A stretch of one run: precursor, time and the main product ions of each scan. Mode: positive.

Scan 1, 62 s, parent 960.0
213.5 / 53 | 743.6 / 41 | 800.1 / 36 | 806.7 / 48 | 809.1 / 41 | 823.8 / 44 | 827.6 / 38 | 834.1 / 43 | 834.2 / 35 | 843.1 / 36 | 847.7 / 36 | 854.6 / 34 | 880.8 / 36 | 960.0 / 999

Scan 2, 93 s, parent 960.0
71.5 / 58 | 279.2 / 60 | 381.8 / 61 | 423.9 / 53 | 629.4 / 58 | 758.6 / 50 | 783.7 / 59 | 786.3 / 52 | 800.6 / 64 | 825.0 / 53 | 846.6 / 53 | 958.0 / 85 | 960.0 / 999 | 960.1 / 67

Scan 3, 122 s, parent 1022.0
251.2 / 75 | 455.0 / 75 | 820.2 / 83 | 823.1 / 85 | 858.6 / 80 | 873.8 / 67 | 875.6 / 81 | 896.1 / 68 | 898.7 / 77 | 944.0 / 999 | 945.0 / 235 | 945.1 / 124 | 946.0 / 145 | 971.0 / 93

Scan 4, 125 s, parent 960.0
101.0 / 52 | 108.0 / 53 | 239.1 / 53 | 720.7 / 47 | 779.6 / 49 | 782.4 / 48 | 823.3 / 48 | 837.3 / 55 | 840.2 / 47 | 866.9 / 53 | 901.3 / 55 | 955.4 / 50 | 958.4 / 48 | 960.0 / 999

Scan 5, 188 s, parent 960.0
135.1 / 77 | 205.1 / 67 | 517.0 / 58 | 584.4 / 62 | 665.9 / 75 | 699.2 / 61 | 766.1 / 59 | 793.8 / 59 | 802.1 / 59 | 848.7 / 59 | 876.2 / 63 | 901.4 / 70 | 958.0 / 61 | 960.0 / 999

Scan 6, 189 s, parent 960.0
176.0 / 63 | 225.2 / 66 | 452.9 / 65 | 574.9 / 65 | 626.0 / 68 | 752.6 / 70 | 764.8 / 68 | 784.0 / 63 | 794.4 / 61 | 818.9 / 59 | 835.9 / 60 | 863.9 / 65 | 899.2 / 61 | 960.0 / 999

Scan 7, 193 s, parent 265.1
107.1 / 61 | 135.0 / 67 | 147.1 / 80 | 165.1 / 67 | 203.0 / 62 | 207.5 / 59 | 212.0 / 74 | 221.9 / 62 | 252.1 / 76 | 257.6 / 80 | 263.1 / 142 | 263.2 / 68 | 265.1 / 999 | 265.2 / 88

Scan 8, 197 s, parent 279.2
67.6 / 92 | 82.7 / 90 | 116.9 / 76 | 119.6 / 101 | 203.1 / 999 | 204.1 / 87 | 221.1 / 140 | 223.4 / 68 | 235.2 / 75 | 240.9 / 68 | 261.1 / 67 | 277.0 / 86 | 277.1 / 67 | 279.2 / 82

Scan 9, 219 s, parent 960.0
236.1 / 40 | 402.9 / 41 | 547.8 / 63 | 592.8 / 39 | 657.0 / 43 | 759.6 / 39 | 775.3 / 42 | 796.2 / 42 | 828.7 / 47 | 860.7 / 39 | 875.6 / 60 | 884.7 / 49 | 959.7 / 48 | 960.0 / 999

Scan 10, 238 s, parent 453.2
293.0 / 57 | 295.8 / 53 | 317.8 / 46 | 341.9 / 45 | 349.9 / 46 | 355.9 / 65 | 360.5 / 57 | 370.9 / 56 | 390.9 / 51 | 405.9 / 48 | 412.9 / 51 | 428.6 / 49 | 433.0 / 53 | 453.2 / 999

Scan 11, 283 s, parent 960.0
257.1 / 41 | 288.9 / 39 | 289.2 / 42 | 705.7 / 40 | 742.7 / 41 | 779.8 / 40 | 781.2 / 39 | 815.3 / 46 | 842.2 / 40 | 852.3 / 57 | 866.5 / 42 | 877.7 / 41 | 900.3 / 43 | 960.0 / 999

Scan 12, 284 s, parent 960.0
319.1 / 41 | 370.9 / 41 | 496.0 / 39 | 563.3 / 39 | 679.5 / 38 | 743.1 / 38 | 774.3 / 36 | 805.6 / 41 | 868.3 / 38 | 871.6 / 40 | 886.8 / 36 | 893.2 / 51 | 909.8 / 38 | 960.0 / 999

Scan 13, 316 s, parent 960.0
620.9 / 33 | 705.7 / 44 | 736.6 / 33 | 737.2 / 33 | 795.2 / 42 | 843.6 / 31 | 846.6 / 33 | 865.6 / 42 | 866.8 / 38 | 870.6 / 34 | 879.6 / 40 | 941.5 / 41 | 959.7 / 36 | 960.0 / 999

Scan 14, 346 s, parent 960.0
173.1 / 51 | 463.1 / 44 | 665.9 / 44 | 739.9 / 54 | 790.2 / 46 | 798.7 / 44 | 827.7 / 46 | 847.8 / 44 | 858.8 / 47 | 866.1 / 49 | 877.6 / 48 | 886.2 / 46 | 960.0 / 999 | 960.1 / 47

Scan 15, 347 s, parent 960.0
189.1 / 51 | 550.9 / 46 | 664.7 / 55 | 698.7 / 46 | 750.2 / 51 | 785.7 / 47 | 787.7 / 52 | 801.1 / 58 | 833.4 / 58 | 834.6 / 48 | 891.9 / 58 | 901.6 / 57 | 901.7 / 55 | 960.0 / 999

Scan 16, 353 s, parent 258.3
109.1 / 95 | 137.9 / 87 | 161.0 / 97 | 180.0 / 89 | 201.2 / 93 | 202.5 / 110 | 207.6 / 101 | 215.9 / 89 | 218.9 / 89 | 225.4 / 112 | 250.1 / 108 | 254.4 / 110 | 256.3 / 104 | 258.3 / 999

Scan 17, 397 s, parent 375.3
201.1 / 57 | 245.2 / 56 | 263.1 / 70 | 283.3 / 56 | 296.9 / 65 | 321.4 / 72 | 321.9 / 65 | 330.4 / 64 | 343.9 / 62 | 349.7 / 63 | 354.9 / 56 | 366.8 / 57 | 373.2 / 56 | 375.2 / 999

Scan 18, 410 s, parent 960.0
56.4 / 66 | 346.5 / 97 | 430.0 / 70 | 701.7 / 76 | 752.7 / 66 | 785.3 / 62 | 791.6 / 74 | 800.6 / 83 | 829.9 / 83 | 831.7 / 70 | 876.8 / 66 | 879.3 / 87 | 884.8 / 72 | 960.0 / 999

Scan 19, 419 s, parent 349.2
117.2 / 59 | 135.1 / 60 | 267.6 / 57 | 270.3 / 50 | 281.0 / 56 | 291.2 / 53 | 302.9 / 111 | 304.3 / 54 | 311.8 / 52 | 322.9 / 55 | 333.3 / 66 | 347.2 / 54 | 349.2 / 999 | 349.2 / 53

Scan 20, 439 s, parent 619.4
159.0 / 85 | 165.1 / 82 | 237.1 / 95 | 264.3 / 86 | 276.2 / 79 | 357.0 / 76 | 412.9 / 76 | 437.7 / 85 | 530.9 / 74 | 540.8 / 77 | 551.8 / 71 | 572.1 / 76 | 575.8 / 73 | 619.4 / 999

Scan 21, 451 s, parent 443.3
139.1 / 76 | 178.6 / 78 | 203.0 / 92 | 304.9 / 96 | 328.9 / 91 | 351.8 / 91 | 362.9 / 83 | 395.9 / 83 | 400.6 / 83 | 409.8 / 78 | 419.1 / 80 | 433.3 / 89 | 441.3 / 335 | 443.3 / 999

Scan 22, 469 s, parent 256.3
96.1 / 104 | 130.1 / 116 | 130.3 / 92 | 142.1 / 96 | 145.9 / 100 | 165.9 / 94 | 171.5 / 96 | 179.0 / 100 | 202.1 / 100 | 217.0 / 102 | 228.5 / 110 | 232.9 / 102 | 253.0 / 96 | 256.3 / 999

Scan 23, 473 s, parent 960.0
227.0 / 42 | 354.9 / 56 | 384.0 / 46 | 469.7 / 41 | 558.8 / 42 | 635.8 / 43 | 653.7 / 44 | 698.3 / 40 | 859.6 / 41 | 867.3 / 42 | 869.7 / 48 | 879.7 / 42 | 906.8 / 52 | 960.0 / 999

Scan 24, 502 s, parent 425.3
220.9 / 137 | 227.0 / 98 | 245.9 / 81 | 286.1 / 89 | 288.9 / 367 | 289.9 / 141 | 290.9 / 99 | 300.9 / 89 | 328.9 / 92 | 354.9 / 112 | 406.8 / 128 | 423.3 / 188 | 423.7 / 96 | 425.3 / 999

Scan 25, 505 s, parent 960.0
54.8 / 85 | 227.0 / 96 | 242.9 / 112 | 333.0 / 80 | 549.8 / 79 | 790.7 / 83 | 846.6 / 90 | 850.3 / 85 | 881.7 / 83 | 883.1 / 88 | 894.8 / 112 | 903.3 / 86 | 912.0 / 90 | 960.0 / 999

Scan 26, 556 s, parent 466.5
135.1 / 51 | 219.9 / 52 | 236.4 / 53 | 329.3 / 55 | 332.1 / 52 | 357.6 / 67 | 375.5 / 74 | 420.0 / 56 | 430.8 / 72 | 464.7 / 67 | 466.3 / 106 | 466.4 / 106 | 466.5 / 999 | 466.8 / 63

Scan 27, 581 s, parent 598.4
159.0 / 77 | 226.9 / 138 | 254.6 / 52 | 260.1 / 64 | 362.9 / 75 | 364.2 / 55 | 391.1 / 52 | 562.4 / 60 | 582.5 / 54 | 588.9 / 57 | 595.9 / 97 | 598.1 / 56 | 598.2 / 59 | 598.4 / 999

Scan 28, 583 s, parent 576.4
159.0 / 124 | 227.0 / 240 | 306.9 / 106 | 330.5 / 104 | 336.3 / 97 | 424.9 / 114 | 430.9 / 121 | 441.9 / 86 | 573.4 / 245 | 573.5 / 91 | 573.6 / 86 | 574.3 / 86 | 574.4 / 99 | 576.4 / 999

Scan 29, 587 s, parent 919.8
159.0 / 465 | 227.0 / 999 | 242.9 / 476 | 246.9 / 523 | 360.9 / 476 | 362.9 / 546 | 558.7 / 453 | 577.0 / 848 | 714.8 / 465 | 790.0 / 779 | 827.7 / 465 | 873.7 / 581 | 875.7 / 476 | 901.9 / 488

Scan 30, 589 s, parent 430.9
159.0 / 214 | 216.9 / 64 | 227.0 / 999 | 229.0 / 111 | 254.1 / 71 | 294.9 / 57 | 300.9 / 57 | 318.8 / 70 | 331.2 / 58 | 355.8 / 60 | 362.9 / 103 | 406.3 / 58 | 428.2 / 86 | 431.3 / 66

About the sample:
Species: Cyanobacteria
Instrument: maXis
Preparation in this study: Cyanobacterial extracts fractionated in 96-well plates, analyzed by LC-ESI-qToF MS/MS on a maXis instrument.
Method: LC-ESI-qToF MS/MS, maXis
Project: Cyanobacteria
